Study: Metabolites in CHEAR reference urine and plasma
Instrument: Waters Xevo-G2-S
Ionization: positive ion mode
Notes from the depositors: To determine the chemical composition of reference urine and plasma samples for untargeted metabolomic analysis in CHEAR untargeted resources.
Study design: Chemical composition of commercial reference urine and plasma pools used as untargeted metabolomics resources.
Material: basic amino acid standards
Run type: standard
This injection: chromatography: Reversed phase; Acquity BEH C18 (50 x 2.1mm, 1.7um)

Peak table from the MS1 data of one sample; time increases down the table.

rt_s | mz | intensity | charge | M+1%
67 | 559.289 | 3.4e2 | - | -
67 | 601.024 | 2.9e2 | - | -
67 | 102.036 | 2.6e2 | - | -
67 | 194.130 | 2.5e2 | - | -
67 | 111.020 | 2.2e2 | - | -
67 | 143.986 | 1.7e2 | - | -
68 | 172.106 | 9.9e2 | - | -
68 | 337.096 | 2.0e2 | - | -
70 | 114.971 | 4.1e2 | - | -
70 | 178.129 | 3.7e2 | - | -
70 | 1113.501 | 3.7e2 | - | -
70 | 184.989 | 3.6e2 | - | -
70 | 130.971 | 2.7e2 | - | -
70 | 176.966 | 2.5e2 | - | -
70 | 205.962 | 2.5e2 | - | -
71 | 252.017 | 3.5e2 | - | -
71 | 288.919 | 3.5e2 | - | -
71 | 171.149 | 3.4e2 | - | -
71 | 96.962 | 3.3e2 | - | -
71 | 269.981 | 3.2e2 | - | -
71 | 1135.524 | 2.1e2 | - | -
71 | 266.938 | 1.9e2 | - | -
72 | 257.006 | 5.5e2 | - | -
72 | 159.969 | 5.3e2 | - | -
72 | 125.977 | 4.7e2 | - | -
72 | 327.986 | 3.5e2 | - | -
73 | 194.115 | 8.0e2 | - | -
73 | 556.169 | 6.1e2 | 1 | 49
73 | 256.017 | 2.1e2 | - | -
74 | 312.007 | 7.7e2 | - | -
74 | 236.938 | 6.8e2 | - | -
74 | 291.027 | 4.3e2 | - | -
74 | 292.020 | 3.9e2 | - | -
74 | 156.081 | 2.6e2 | - | -
75 | 167.013 | 1.2e3 | - | -
75 | 311.996 | 3.3e2 | - | -
75 | 1133.480 | 2.4e2 | - | -
75 | 186.978 | 2.1e2 | - | -
76 | 296.035 | 7.7e2 | - | -
76 | 557.194 | 4.7e2 | - | -
76 | 130.966 | 4.1e2 | - | -
76 | 172.954 | 4.0e2 | - | -
76 | 139.995 | 3.5e2 | - | -
76 | 271.988 | 3.2e2 | - | -
76 | 558.244 | 3.1e2 | - | -
76 | 102.034 | 3.0e2 | - | -
77 | 279.017 | 4.9e2 | - | -
77 | 269.021 | 2.7e2 | - | -
77 | 221.019 | 1.5e2 | - | -
78 | 255.013 | 1.5e3 | - | -
78 | 558.302 | 1.2e3 | - | -
78 | 1112.604 | 1.0e3 | 1 | 60
78 | 279.037 | 9.5e2 | - | -
78 | 557.212 | 7.3e2 | - | -
78 | 154.070 | 4.2e2 | - | -
78 | 585.030 | 2.0e2 | - | -
79 | 255.020 | 9.4e2 | - | -
79 | 578.217 | 5.8e2 | - | -
79 | 254.050 | 2.8e2 | - | -
79 | 182.968 | 2.4e2 | - | -
80 | 296.041 | 6.7e2 | - | -
80 | 527.568 | 5.9e2 | - | -
80 | 556.152 | 5.5e2 | - | -
80 | 236.936 | 4.5e2 | - | -
80 | 595.064 | 3.9e2 | - | -
81 | 172.114 | 1.1e3 | - | -
81 | 312.019 | 5.1e2 | - | -
81 | 300.526 | 4.7e2 | - | -
81 | 443.153 | 4.7e2 | - | -
82 | 579.280 | 7.7e2 | - | -
82 | 521.076 | 7.2e2 | - | -
82 | 502.058 | 6.9e2 | - | -
82 | 585.067 | 6.8e2 | - | -
82 | 556.183 | 6.4e2 | 1 | 48
82 | 474.058 | 6.1e2 | - | -
82 | 1111.457 | 4.9e2 | 1 | 75
82 | 595.042 | 3.7e2 | - | -
82 | 279.537 | 3.7e2 | - | -
82 | 579.238 | 3.4e2 | - | -
83 | 420.167 | 8.6e2 | - | -
83 | 547.090 | 5.0e2 | - | -
83 | 546.094 | 3.5e2 | - | -
84 | 499.111 | 1.3e3 | - | -
84 | 421.155 | 8.9e2 | - | -
84 | 255.010 | 8.8e2 | - | -
84 | 420.126 | 6.4e2 | - | -
84 | 396.061 | 6.0e2 | - | -
84 | 405.136 | 4.2e2 | - | -
85 | 774.146 | 1.3e3 | - | -
85 | 501.042 | 1.0e3 | - | -
85 | 503.149 | 1.0e3 | - | -
85 | 780.127 | 7.3e2 | - | -
85 | 279.109 | 6.6e2 | - | -
85 | 1113.528 | 5.2e2 | - | -
85 | 90.525 | 3.1e2 | - | -
86 | 752.157 | 1.5e3 | - | -
86 | 525.102 | 9.5e2 | - | -
86 | 598.063 | 7.3e2 | - | -
86 | 574.062 | 6.3e2 | - | -
86 | 753.132 | 6.3e2 | - | -
86 | 792.150 | 5.9e2 | - | -
86 | 780.669 | 5.7e2 | - | -
86 | 404.065 | 4.6e2 | - | -
86 | 1003.208 | 4.5e2 | - | -
86 | 327.988 | 4.0e2 | - | -
86 | 522.088 | 3.7e2 | - | -
87 | 776.164 | 1.4e3 | - | -
87 | 639.653 | 1.2e3 | - | -
87 | 1004.744 | 1.2e3 | - | -
87 | 259.025 | 1.1e3 | - | -
87 | 1004.226 | 1.1e3 | - | -
87 | 752.210 | 1.0e3 | - | -
87 | 1003.242 | 1.0e3 | - | -
87 | 773.146 | 7.1e2 | - | -
87 | 891.727 | 6.3e2 | - | -
87 | 777.181 | 6.1e2 | - | -
87 | 627.659 | 5.8e2 | - | -
87 | 807.128 | 5.4e2 | - | -
87 | 280.045 | 3.9e2 | - | -
87 | 905.671 | 3.3e2 | - | -
88 | 1004.763 | 1.3e3 | - | -
88 | 879.239 | 8.7e2 | - | -
88 | 170.095 | 8.3e2 | - | -
88 | 648.136 | 7.8e2 | - | -
88 | 251.957 | 7.2e2 | - | -
88 | 879.269 | 4.9e2 | - | -
88 | 1027.221 | 4.3e2 | - | -
89 | 753.202 | 1.5e3 | 2 | 74
89 | 878.704 | 1.3e3 | 2 | 67
89 | 1172.985 | 1.3e3 | - | -
89 | 1172.635 | 1.0e3 | - | -
89 | 1173.356 | 6.1e2 | - | -
89 | 522.099 | 5.2e2 | - | -
89 | 1018.238 | 4.5e2 | - | -
89 | 784.152 | 4.0e2 | - | -
89 | 405.120 | 3.7e2 | - | -
90 | 1173.968 | 1.7e3 | 1 | 24
90 | 1174.302 | 1.4e3 | - | -
90 | 504.157 | 8.7e2 | - | -
90 | 1132.312 | 8.2e2 | - | -
90 | 1130.268 | 7.4e2 | - | -
90 | 906.207 | 5.9e2 | - | -
90 | 1004.799 | 5.7e2 | - | -
90 | 1006.692 | 5.6e2 | 2 | 151
90 | 1005.574 | 5.5e2 | - | -
90 | 891.186 | 4.7e2 | - | -
90 | 1180.609 | 4.2e2 | - | -
90 | 1096.256 | 4.2e2 | - | -
90 | 1180.928 | 4.1e2 | - | -
90 | 1090.916 | 3.7e2 | - | -
91 | 1131.818 | 1.4e3 | - | -
91 | 115.055 | 1.3e3 | - | -
91 | 1130.814 | 1.1e3 | - | -
91 | 755.641 | 9.7e2 | - | -
91 | 1005.157 | 8.1e2 | - | -
91 | 156.083 | 8.1e2 | - | -
91 | 773.188 | 6.0e2 | - | -
91 | 880.158 | 5.9e2 | 2 | 73
91 | 1088.966 | 5.8e2 | - | -
91 | 1006.619 | 5.2e2 | - | -
91 | 881.760 | 5.1e2 | - | -
91 | 153.057 | 5.0e2 | - | -
91 | 1003.227 | 4.8e2 | - | -
91 | 1096.922 | 4.6e2 | - | -
91 | 1180.648 | 3.7e2 | - | -
91 | 1097.587 | 3.5e2 | - | -
92 | 879.769 | 1.5e3 | - | -
92 | 1006.776 | 1.5e3 | - | -
92 | 251.970 | 1.2e3 | - | -
92 | 236.985 | 1.1e3 | - | -
92 | 640.156 | 9.8e2 | - | -
92 | 1173.913 | 9.1e2 | - | -
92 | 879.210 | 8.8e2 | - | -
92 | 639.634 | 6.9e2 | - | -
92 | 236.966 | 6.7e2 | - | -
92 | 1024.218 | 6.0e2 | - | -
92 | 1090.247 | 5.7e2 | - | -
92 | 157.085 | 5.1e2 | - | -
92 | 168.072 | 5.1e2 | - | -
92 | 755.055 | 4.4e2 | - | -
92 | 890.729 | 4.4e2 | - | -
92 | 514.619 | 3.2e2 | - | -
93 | 1089.585 | 1.4e3 | 1 | 32
93 | 1172.614 | 9.5e2 | - | -
93 | 1174.284 | 9.5e2 | - | -
93 | 629.126 | 7.9e2 | 2 | 63
93 | 753.221 | 6.9e2 | - | -
93 | 753.995 | 6.0e2 | - | -
93 | 766.201 | 5.7e2 | - | -
93 | 1090.331 | 4.5e2 | - | -
93 | 773.675 | 4.3e2 | - | -
95 | 1173.658 | 1.5e3 | - | -
95 | 1173.322 | 1.5e3 | - | -
95 | 756.138 | 1.4e3 | - | -
95 | 754.087 | 1.4e3 | - | -
95 | 881.732 | 1.1e3 | - | -
95 | 1004.263 | 1.0e3 | - | -
95 | 752.169 | 9.8e2 | - | -
95 | 312.012 | 9.6e2 | - | -
95 | 881.264 | 9.0e2 | - | -
95 | 1090.265 | 8.5e2 | - | -
95 | 1173.225 | 6.8e2 | - | -
95 | 1174.625 | 6.2e2 | - | -
95 | 1008.296 | 5.5e2 | - | -
95 | 1179.971 | 5.4e2 | - | -
95 | 776.212 | 4.8e2 | - | -
95 | 1097.250 | 4.5e2 | - | -
95 | 1130.840 | 4.3e2 | - | -
95 | 778.158 | 2.6e2 | - | -
96 | 753.674 | 1.6e3 | - | -
96 | 255.010 | 8.5e2 | - | -
96 | 1008.274 | 8.5e2 | - | -
96 | 556.174 | 8.4e2 | - | -
96 | 1172.673 | 7.7e2 | - | -
96 | 758.201 | 7.4e2 | - | -
96 | 766.670 | 7.1e2 | - | -
96 | 144.084 | 6.5e2 | - | -
96 | 575.067 | 5.8e2 | - | -
96 | 1133.501 | 5.5e2 | - | -
96 | 1133.551 | 5.1e2 | - | -
96 | 774.155 | 5.0e2 | - | -
96 | 1173.032 | 4.9e2 | - | -
96 | 236.019 | 4.9e2 | - | -
96 | 640.181 | 3.9e2 | - | -
96 | 1022.910 | 3.8e2 | - | -
97 | 1113.550 | 1.6e3 | - | -
97 | 128.063 | 1.3e3 | - | -
97 | 145.067 | 1.2e3 | - | -
97 | 1112.499 | 9.1e2 | - | -
97 | 579.281 | 9.0e2 | - | -
97 | 291.027 | 7.3e2 | - | -
97 | 1005.909 | 6.4e2 | - | -
97 | 327.982 | 6.1e2 | - | -
97 | 1134.556 | 5.8e2 | - | -
97 | 648.624 | 5.0e2 | - | -
97 | 1191.256 | 5.0e2 | - | -
97 | 1096.957 | 4.4e2 | - | -
97 | 1131.720 | 4.3e2 | - | -
97 | 627.655 | 4.3e2 | - | -
97 | 251.918 | 3.8e2 | - | -
97 | 899.732 | 3.6e2 | - | -
97 | 276.056 | 3.5e2 | - | -
98 | 776.176 | 1.5e3 | - | -
98 | 655.624 | 1.1e3 | - | -
98 | 1088.925 | 1.0e3 | - | -
98 | 1089.639 | 9.0e2 | - | -
98 | 1090.621 | 6.7e2 | - | -
98 | 1017.225 | 6.4e2 | - | -
98 | 541.094 | 5.5e2 | - | -
98 | 807.129 | 5.2e2 | - | -
98 | 891.687 | 4.6e2 | - | -
98 | 1018.564 | 4.3e2 | - | -
98 | 505.151 | 4.2e2 | - | -
98 | 240.046 | 4.1e2 | - | -
98 | 907.724 | 3.9e2 | - | -
98 | 559.067 | 3.6e2 | - | -
98 | 289.988 | 3.2e2 | - | -
99 | 1112.584 | 1.7e3 | - | -
99 | 757.217 | 1.6e3 | - | -
99 | 279.093 | 1.5e3 | - | -
99 | 629.192 | 1.5e3 | - | -
99 | 1005.794 | 1.3e3 | 1 | 63
99 | 765.162 | 1.3e3 | - | -
99 | 1089.256 | 9.9e2 | - | -
99 | 1089.962 | 8.2e2 | - | -
99 | 1090.296 | 7.8e2 | - | -
99 | 127.053 | 6.6e2 | - | -
99 | 780.636 | 6.6e2 | - | -
99 | 782.647 | 6.5e2 | - | -
99 | 906.641 | 6.2e2 | - | -
99 | 1005.602 | 6.2e2 | - | -
99 | 558.244 | 6.1e2 | - | -
99 | 1134.521 | 6.1e2 | - | -
99 | 396.577 | 5.7e2 | - | -
99 | 1005.949 | 5.2e2 | - | -
99 | 556.039 | 5.1e2 | - | -
99 | 1191.626 | 3.7e2 | - | -
99 | 1032.697 | 3.7e2 | - | -
100 | 1172.959 | 1.7e3 | - | -
100 | 891.711 | 9.7e2 | 2 | 56
100 | 755.071 | 7.1e2 | - | -
100 | 758.180 | 6.2e2 | - | -
100 | 777.192 | 5.9e2 | - | -
100 | 252.999 | 5.7e2 | - | -
100 | 1111.454 | 5.4e2 | - | -
100 | 1024.232 | 5.1e2 | - | -
100 | 514.118 | 4.8e2 | - | -
100 | 1096.586 | 4.8e2 | - | -
101 | 754.638 | 1.7e3 | - | -
101 | 1111.484 | 1.5e3 | - | -
101 | 1006.736 | 1.4e3 | - | -
101 | 907.195 | 1.1e3 | 1 | 43
101 | 1006.187 | 1.1e3 | - | -
101 | 906.190 | 9.1e2 | - | -
101 | 898.681 | 8.8e2 | 2 | 87
101 | 1114.580 | 6.7e2 | - | -
101 | 556.149 | 6.6e2 | - | -
101 | 767.168 | 6.2e2 | - | -
101 | 1032.221 | 6.1e2 | - | -
101 | 1089.922 | 5.9e2 | - | -
101 | 146.062 | 5.5e2 | - | -
101 | 1190.938 | 5.0e2 | - | -
101 | 397.189 | 4.2e2 | - | -
101 | 1090.654 | 3.9e2 | - | -
102 | 578.282 | 1.7e3 | - | -
102 | 765.208 | 1.4e3 | - | -
102 | 629.683 | 1.3e3 | - | -
102 | 753.698 | 1.2e3 | - | -
102 | 579.243 | 1.1e3 | - | -
102 | 907.663 | 8.6e2 | - | -
102 | 773.165 | 6.4e2 | - | -
102 | 1017.252 | 5.6e2 | - | -
102 | 1180.622 | 5.3e2 | 3 | 125
102 | 783.647 | 4.5e2 | - | -
102 | 1025.211 | 4.0e2 | - | -
103 | 168.080 | 1.4e3 | - | -
103 | 891.196 | 8.9e2 | - | -
103 | 556.030 | 7.3e2 | - | -
103 | 170.096 | 7.0e2 | - | -
103 | 808.129 | 6.6e2 | - | -
103 | 557.207 | 6.4e2 | - | -
103 | 881.746 | 5.1e2 | - | -
103 | 1096.276 | 5.0e2 | - | -
103 | 754.039 | 4.9e2 | - | -
103 | 144.082 | 4.4e2 | - | -
103 | 569.075 | 4.2e2 | - | -
104 | 906.168 | 1.7e3 | 2 | 89
104 | 891.214 | 1.1e3 | - | -
104 | 780.653 | 1.1e3 | - | -
104 | 783.149 | 1.0e3 | - | -
104 | 648.152 | 9.2e2 | - | -
104 | 656.628 | 8.5e2 | - | -
104 | 1059.149 | 6.8e2 | 1 | 93
104 | 157.091 | 6.6e2 | - | -
104 | 1058.148 | 6.2e2 | - | -
104 | 907.232 | 6.2e2 | - | -
104 | 890.746 | 5.7e2 | - | -
104 | 765.723 | 5.5e2 | - | -
104 | 1108.246 | 5.2e2 | - | -
104 | 126.046 | 4.7e2 | - | -
105 | 907.206 | 1.3e3 | - | -
105 | 781.133 | 1.2e3 | 2 | 77
105 | 597.050 | 8.6e2 | - | -
105 | 755.112 | 8.3e2 | - | -
105 | 808.092 | 8.0e2 | - | -
105 | 898.709 | 7.8e2 | 2 | 102
105 | 1032.203 | 7.7e2 | - | -
105 | 649.135 | 7.6e2 | - | -
105 | 780.168 | 7.1e2 | - | -
105 | 774.150 | 6.5e2 | - | -
105 | 1114.550 | 5.8e2 | - | -
105 | 1058.216 | 4.9e2 | - | -
105 | 765.129 | 4.8e2 | - | -
105 | 783.132 | 4.3e2 | - | -
105 | 515.123 | 4.1e2 | - | -
105 | 598.105 | 3.8e2 | - | -
106 | 251.986 | 1.7e3 | - | -
106 | 597.063 | 1.7e3 | - | -
106 | 655.606 | 1.7e3 | 2 | 40
106 | 647.628 | 1.6e3 | 2 | 82
106 | 766.162 | 1.3e3 | - | -
106 | 655.123 | 1.3e3 | 1 | 55
106 | 890.700 | 1.3e3 | - | -
106 | 639.666 | 9.9e2 | - | -
106 | 522.101 | 9.7e2 | - | -
106 | 574.061 | 9.4e2 | - | -
106 | 766.213 | 8.3e2 | - | -
106 | 781.674 | 7.8e2 | - | -
106 | 236.977 | 7.6e2 | - | -
106 | 899.700 | 7.3e2 | 2 | 82
106 | 766.701 | 6.7e2 | 2 | 97
106 | 1043.192 | 6.4e2 | - | -
106 | 793.144 | 6.4e2 | - | -
106 | 773.665 | 6.1e2 | - | -
106 | 780.134 | 4.9e2 | - | -
106 | 658.624 | 4.8e2 | - | -
106 | 167.073 | 4.8e2 | - | -
106 | 559.102 | 4.0e2 | - | -
106 | 657.103 | 3.3e2 | - | -
107 | 598.080 | 1.5e3 | - | -
107 | 777.187 | 1.3e3 | - | -
107 | 155.067 | 1.0e3 | - | -
107 | 907.166 | 9.9e2 | - | -
107 | 906.209 | 9.7e2 | - | -
107 | 776.670 | 9.6e2 | 2 | 111
107 | 647.654 | 8.7e2 | - | -
107 | 655.146 | 6.4e2 | - | -
107 | 523.094 | 6.0e2 | - | -
107 | 597.095 | 5.8e2 | - | -
107 | 784.144 | 5.8e2 | - | -
107 | 529.580 | 5.7e2 | - | -
107 | 917.670 | 5.0e2 | - | -
107 | 1033.238 | 3.7e2 | - | -
107 | 236.949 | 2.6e2 | - | -
108 | 807.095 | 1.5e3 | - | -
108 | 278.522 | 1.5e3 | - | -
108 | 776.200 | 1.3e3 | - | -
108 | 556.035 | 9.3e2 | 1 | 59
108 | 640.142 | 8.7e2 | - | -
108 | 793.131 | 7.7e2 | - | -
